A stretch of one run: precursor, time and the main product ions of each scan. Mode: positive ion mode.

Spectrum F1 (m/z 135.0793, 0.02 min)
93.045 [100%] | 94.053 [75%] | 135.079 [63%] | 84.032 [13%] | 83.025 [4%] | 95.061 [2%] | 68.038 [2%] | 107.086 [1%] | 109.040 [1%] | 107.050 [1%] |
56.038 [1%]

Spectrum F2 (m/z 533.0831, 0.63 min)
373.045 [100%] | 229.002 [62%] | 523.099 [61%] | 355.033 [41%] | 237.028 [37%] | 505.088 [37%] | 219.018 [33%] | 533.085 [30%] | 98.976 [28%] | 161.013 [26%] |
189.008 [18%] | 247.014 [17%] | 271.013 [13%] | 84.961 [12%] | 210.992 [12%] | 116.986 [11%] | 56.966 [9%] | 177.008 [8%] | 487.074 [8%] | 391.057 [8%] |
170.997 [8%] | 293.034 [7%] | 337.025 [7%] | 213.007 [7%] | 128.986 [7%] | 146.997 [6%] | 297.029 [6%] | 241.123 [5%]

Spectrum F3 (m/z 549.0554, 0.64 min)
371.007 [100%] | 503.050 [23%] | 268.976 [19%] | 294.991 [19%] | 234.990 [18%] | 352.996 [13%] | 226.964 [8%] | 244.975 [8%] | 186.969 [8%] | 115.977 [7%] |
280.974 [7%] | 172.043 [7%] | 544.525 [6%] | 136.175 [6%]

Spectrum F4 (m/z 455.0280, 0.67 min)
163.039 [100%] | 252.980 [31%] | 409.022 [28%] | 145.029 [14%] | 135.044 [13%] | 234.969 [10%] | 276.978 [7%] | 330.990 [7%] | 164.043 [7%] | 302.994 [6%] |
363.015 [5%] | 117.034 [4%] | 253.004 [3%] | 373.000 [3%] | 121.029 [2%] | 391.014 [2%] | 287.861 [2%] | 146.884 [2%] | 326.997 [2%] | 299.731 [2%] |
113.926 [2%]

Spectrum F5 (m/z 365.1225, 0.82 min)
365.121 [100%] | 203.053 [20%] | 185.042 [12%] | 199.187 [2%] | 63.888 [1%]

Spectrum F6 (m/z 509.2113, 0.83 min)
509.211 [100%] | 347.158 [67%] | 153.100 [28%] | 110.029 [8%] | 257.938 [7%] | 190.878 [6%] | 64.941 [5%]

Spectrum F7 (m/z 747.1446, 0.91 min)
163.039 [100%] | 747.143 [87%] | 237.007 [55%] | 255.018 [52%] | 273.029 [50%] | 429.069 [42%] | 411.062 [19%] | 393.051 [18%] | 56.966 [11%] | 365.058 [10%] |
161.012 [10%] | 729.136 [10%] | 231.019 [10%] | 189.007 [9%] | 315.018 [9%] | 143.002 [9%] | 135.044 [9%] | 347.045 [8%] | 213.007 [8%] | 145.028 [8%] |
323.039 [8%] | 375.038 [7%] | 117.034 [6%] | 269.032 [6%] | 187.029 [5%] | 97.942 [5%] | 122.045 [5%] | 395.770 [5%]

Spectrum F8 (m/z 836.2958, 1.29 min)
177.054 [100%] | 145.028 [26%] | 339.106 [16%] | 160.096 [4%] | 142.086 [4%] | 836.293 [4%] | 69.034 [3%] | 321.097 [3%] | 127.039 [3%] | 125.060 [2%] |
490.103 [1%] | 63.938 [1%]

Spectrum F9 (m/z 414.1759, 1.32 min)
163.039 [100%] | 222.112 [15%] | 369.118 [9%] | 162.091 [5%] | 145.028 [5%] | 123.044 [4%] | 105.034 [3%] | 135.044 [3%] | 165.054 [2%] | 200.918 [1%]

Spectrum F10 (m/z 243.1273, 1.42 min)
198.069 [100%] | 243.127 [84%] | 170.074 [73%] | 188.085 [33%] | 158.074 [10%] | 111.092 [3%] | 219.966 [3%] | 149.961 [2%] | 90.948 [2%] | 191.970 [2%] |
133.820 [2%] | 151.089 [2%] | 57.070 [2%] | 140.898 [2%] | 161.096 [1%] | 160.934 [1%] | 59.941 [1%] | 78.968 [1%] | 84.115 [1%] | 108.995 [1%] |
97.886 [1%]

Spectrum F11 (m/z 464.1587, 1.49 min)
131.049 [100%] | 163.075 [54%] | 103.055 [11%]

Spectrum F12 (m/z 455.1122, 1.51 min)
432.097 [100%] | 414.085 [80%] | 368.081 [50%] | 386.090 [36%] | 84.960 [35%] | 177.054 [34%] | 294.112 [23%] | 396.076 [21%] | 282.065 [18%] | 335.046 [18%] |
235.999 [16%] | 353.056 [16%] | 350.070 [14%] | 145.028 [13%] | 237.007 [12%] | 254.009 [10%] | 251.023 [10%] | 300.075 [9%] | 267.041 [9%] | 147.044 [8%] |
285.052 [8%] | 102.971 [8%] | 279.017 [8%] | 264.055 [7%] | 119.050 [6%] | 107.049 [6%]

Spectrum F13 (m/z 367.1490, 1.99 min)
367.149 [100%] | 100.112 [16%] | 101.116 [6%] | 331.171 [3%] | 343.878 [2%] | 90.977 [1%] | 309.277 [1%] | 361.887 [1%] | 285.002 [1%] | 60.919 [1%] |
56.891 [1%]

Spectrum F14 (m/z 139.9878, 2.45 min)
74.097 [100%] | 116.972 [27%] | 114.089 [16%] | 56.966 [5%] | 57.936 [5%] | 126.829 [2%]

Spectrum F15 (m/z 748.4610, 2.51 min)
748.461 [100%] | 91.969 [11%] | 98.097 [10%] | 340.847 [6%] | 540.849 [6%] | 579.778 [6%] | 281.984 [5%] | 118.005 [5%] | 310.794 [5%]

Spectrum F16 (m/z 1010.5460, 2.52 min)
131.049 [100%] | 1010.544 [40%] | 162.127 [25%] | 163.075 [20%] | 103.055 [17%] | 848.476 [7%] | 832.441 [5%] | 146.149 [4%] | 241.188 [4%] | 384.763 [3%] |
189.038 [3%]

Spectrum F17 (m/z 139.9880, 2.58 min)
74.097 [100%] | 116.972 [21%] | 114.089 [13%] | 57.936 [5%] | 56.966 [5%] | 98.985 [2%] | 129.978 [2%] | 98.060 [1%] | 68.050 [1%] | 139.988 [1%] |
111.969 [1%] | 112.039 [1%]

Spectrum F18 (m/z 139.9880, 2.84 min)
74.097 [100%] | 116.972 [24%] | 114.089 [13%] | 56.966 [6%] | 57.936 [5%] | 98.985 [2%] | 139.988 [1%] | 122.060 [1%] | 129.979 [1%] | 68.050 [1%]

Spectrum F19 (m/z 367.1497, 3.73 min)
367.150 [100%] | 343.882 [4%] | 90.977 [3%] | 184.906 [2%] | 110.071 [2%] | 73.932 [2%] | 138.094 [2%] | 202.035 [2%]

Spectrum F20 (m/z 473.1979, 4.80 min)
473.198 [100%] | 172.952 [24%] | 337.206 [16%] | 228.980 [16%] | 190.963 [15%] | 154.941 [12%] | 455.188 [11%] | 210.968 [7%] | 319.194 [6%] | 430.326 [6%] |
308.780 [5%] | 128.904 [5%] | 268.198 [5%] | 62.913 [4%]

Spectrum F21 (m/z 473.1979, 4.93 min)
473.198 [100%] | 172.953 [29%] | 228.978 [25%] | 337.205 [23%] | 190.963 [21%] | 455.187 [12%] | 154.941 [10%] | 319.195 [10%] | 210.968 [8%] | 399.162 [4%] |
246.988 [2%] | 213.110 [2%] | 56.966 [2%] | 251.995 [2%] | 122.838 [2%]

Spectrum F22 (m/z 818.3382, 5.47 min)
131.034 [100%] | 57.034 [39%] | 265.106 [33%] | 818.330 [17%] | 173.096 [16%] | 577.240 [10%] | 135.081 [10%] | 621.677 [6%] | 225.116 [5%] | 344.036 [5%] |
120.117 [5%] | 277.761 [5%]

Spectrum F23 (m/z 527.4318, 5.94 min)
89.060 [100%] | 133.085 [46%] | 328.203 [37%] | 327.199 [32%] | 527.432 [21%] | 90.063 [13%] | 328.991 [7%] | 424.682 [7%] | 394.867 [7%] | 446.040 [6%] |
177.111 [6%] | 69.018 [5%]

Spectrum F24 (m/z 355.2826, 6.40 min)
355.282 [100%] | 308.900 [15%] | 218.869 [11%] | 331.915 [10%] | 263.206 [5%]

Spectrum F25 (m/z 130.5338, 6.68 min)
87.005 [100%] | 113.964 [26%] | 96.010 [20%] | 77.999 [4%] | 72.082 [3%] | 72.938 [3%] | 59.061 [2%] | 99.014 [2%] | 84.082 [2%] | 74.097 [2%] |
107.951 [1%] | 84.045 [1%] | 85.077 [1%] | 90.949 [1%] | 57.071 [1%] | 100.076 [1%] | 89.941 [1%]

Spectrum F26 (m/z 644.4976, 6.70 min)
89.061 [100%] | 133.087 [53%] | 459.282 [33%] | 644.496 [26%] | 177.113 [12%] | 87.045 [11%] | 107.071 [5%] | 90.978 [4%] | 131.071 [4%] | 623.225 [3%] |
360.977 [3%] | 351.977 [3%] | 99.126 [3%] | 54.063 [2%] | 80.045 [2%]

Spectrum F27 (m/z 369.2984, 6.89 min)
369.298 [100%] | 330.741 [7%] | 266.905 [6%] | 309.292 [6%] | 50.081 [4%]

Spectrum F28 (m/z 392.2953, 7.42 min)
392.295 [100%] | 89.061 [17%] | 149.024 [12%] | 87.044 [11%] | 151.097 [10%] | 73.029 [9%] | 346.269 [8%] | 98.950 [7%] | 374.951 [7%] | 52.999 [6%] |
57.922 [5%] | 56.932 [5%]

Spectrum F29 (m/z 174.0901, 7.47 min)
174.090 [100%] | 92.037 [62%] | 133.063 [56%] | 106.053 [11%] | 65.027 [9%] | 147.079 [9%] | 111.056 [3%] | 132.056 [3%] | 94.053 [2%] | 159.067 [1%] |
96.032 [1%] | 132.081 [1%] | 52.019 [1%] | 68.037 [1%] | 110.048 [1%] | 165.008 [1%] | 93.045 [1%] | 121.063 [1%] | 67.946 [1%] | 95.049 [1%]

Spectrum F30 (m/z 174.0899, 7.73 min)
174.090 [100%] | 92.037 [70%] | 133.063 [52%] | 106.053 [11%] | 147.079 [10%] | 65.027 [9%] | 132.055 [3%] | 111.056 [3%] | 107.048 [2%] | 96.032 [2%] |
68.038 [2%] | 52.019 [1%] | 165.008 [1%] | 159.067 [1%] | 91.969 [1%] | 93.045 [1%] | 110.048 [1%]

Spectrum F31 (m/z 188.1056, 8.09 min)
106.053 [100%] | 147.079 [65%] | 165.008 [58%] | 107.061 [30%] | 65.027 [22%] | 123.964 [16%] | 147.066 [16%] | 123.982 [16%] | 164.991 [11%] | 121.966 [10%] |
146.998 [10%] | 161.082 [5%] | 188.106 [5%] | 66.035 [5%] | 148.087 [4%] | 146.071 [4%] | 120.056 [4%] | 148.074 [4%] | 175.004 [3%] | 62.930 [3%] |
64.928 [3%] | 165.077 [3%] | 165.090 [2%] | 122.071 [2%] | 146.980 [2%] | 120.069 [2%] | 105.972 [2%] | 173.081 [2%]

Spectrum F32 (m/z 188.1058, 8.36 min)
106.053 [100%] | 165.008 [73%] | 147.079 [63%] | 107.061 [33%] | 65.027 [26%] | 123.982 [21%] | 147.067 [20%] | 123.965 [15%] | 121.967 [13%] | 164.992 [12%] |
146.998 [11%] | 188.109 [9%] | 161.082 [8%] | 64.928 [5%] | 148.074 [5%] | 66.035 [5%] | 120.976 [4%] | 146.071 [4%] | 122.072 [4%] | 148.087 [4%] |
165.078 [4%] | 120.056 [4%] | 175.004 [3%] | 62.930 [3%] | 105.045 [2%] | 119.976 [2%] | 165.090 [2%] | 140.082 [2%]

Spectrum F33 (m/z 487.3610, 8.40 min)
487.361 [100%] | 90.977 [97%] | 220.935 [28%] | 350.893 [26%] | 288.922 [25%] | 418.880 [16%] | 282.905 [11%] | 300.916 [9%] | 421.883 [5%] | 77.095 [4%] |
232.928 [4%] | 72.906 [4%] | 96.926 [4%]

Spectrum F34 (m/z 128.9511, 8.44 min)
86.007 [100%] | 112.100 [36%] | 111.969 [32%] | 85.008 [26%] | 95.012 [26%] | 94.013 [6%] | 77.002 [4%] | 123.966 [3%] | 83.050 [3%] | 70.943 [2%] |
67.030 [2%] | 70.066 [2%] | 87.956 [2%] | 122.019 [2%] | 98.859 [2%] | 69.935 [2%] | 58.058 [1%]

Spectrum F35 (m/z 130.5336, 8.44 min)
87.005 [100%] | 113.964 [28%] | 96.010 [15%] | 77.999 [4%] | 72.938 [3%] | 125.961 [2%] | 90.948 [2%] | 100.076 [1%] | 99.014 [1%] | 108.959 [1%] |
107.951 [1%] | 71.930 [1%]

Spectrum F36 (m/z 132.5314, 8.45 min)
98.008 [100%] | 89.003 [63%] | 117.960 [20%] | 107.013 [14%] | 97.010 [10%] | 118.968 [8%] | 88.005 [7%] | 115.964 [3%] | 86.097 [3%] | 101.012 [3%] |
100.015 [3%] | 112.018 [2%] | 59.931 [2%] | 79.997 [2%] | 110.016 [2%] | 122.020 [1%] | 88.022 [1%] | 109.019 [1%] | 106.015 [1%] | 95.002 [1%]

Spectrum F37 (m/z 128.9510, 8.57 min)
86.007 [100%] | 111.969 [23%] | 95.012 [18%] | 123.966 [13%] | 112.100 [9%] | 69.935 [6%] | 105.956 [4%] | 87.945 [4%] | 70.943 [4%] | 77.002 [3%] |
87.056 [3%] | 83.050 [2%] | 88.953 [2%] | 85.007 [2%] | 106.963 [1%] | 55.055 [1%]

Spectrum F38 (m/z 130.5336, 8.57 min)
87.005 [100%] | 113.964 [25%] | 96.010 [17%] | 125.961 [7%] | 77.999 [4%] | 71.930 [3%] | 72.938 [3%] | 107.951 [3%] | 90.948 [2%] | 89.940 [2%] |
99.014 [2%] | 108.959 [1%]

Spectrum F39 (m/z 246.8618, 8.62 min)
219.090 [100%] | 226.894 [50%] | 208.883 [17%] | 180.888 [7%] | 190.063 [5%] | 84.960 [5%] | 201.079 [5%] | 190.916 [4%] | 199.064 [4%] | 217.074 [4%] |
198.899 [4%] | 215.902 [4%] | 223.893 [3%] | 172.017 [3%] | 214.895 [3%] | 236.878 [3%] | 55.935 [3%] | 84.081 [3%] | 208.925 [3%] | 177.006 [2%] |
174.033 [2%] | 157.822 [2%] | 219.876 [2%]

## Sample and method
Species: Solanum tuberosum
Instrument: Orbitrap
Run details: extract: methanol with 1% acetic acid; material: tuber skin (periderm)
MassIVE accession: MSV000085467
